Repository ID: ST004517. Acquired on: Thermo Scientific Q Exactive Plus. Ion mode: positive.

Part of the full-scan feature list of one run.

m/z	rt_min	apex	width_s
297.242	12.74	2.7e6	5
276.096	12.74	1.4e6	4
347.221	12.74	1.0e6	2
556.369	12.74	9.7e5	5
851.887	12.74	8.7e5	4
867.371	12.74	6.3e5	5
277.096	12.74	6.2e5	3
256.227	12.74	6.0e5	7
478.329	12.74	5.5e5	3
372.311	12.75	4.8e6	3
110.522	12.75	3.3e6	15
156.991	12.75	9.8e5	60
256.263	12.75	9.4e5	3
829.372	12.75	9.3e5	4
807.359	12.75	8.3e5	4
440.285	12.77	1.8e6	5
84.081	12.77	1.6e6	124
468.280	12.77	1.1e6	4
785.346	12.77	1.0e6	3
183.080	12.77	6.2e5	3
763.333	12.78	8.1e5	5
131.974	12.78	7.2e5	44
409.342	12.79	2.2e6	3
97.514	12.79	2.1e6	16
163.991	12.79	2.0e6	59
100.510	12.79	1.4e6	41
741.320	12.79	7.4e5	4
743.160	12.79	5.9e5	2
716.509	12.81	1.5e6	3
90.507	12.81	9.2e5	15
108.517	12.81	7.6e5	41
719.307	12.81	6.9e5	4
632.439	12.81	6.0e5	5
610.426	12.81	5.4e5	4
223.988	12.82	1.1e6	41
286.310	12.82	1.1e6	5
272.295	12.82	8.8e5	13
338.269	12.82	6.3e5	3
588.413	12.82	6.2e5	4
99.512	12.83	3.9e6	41
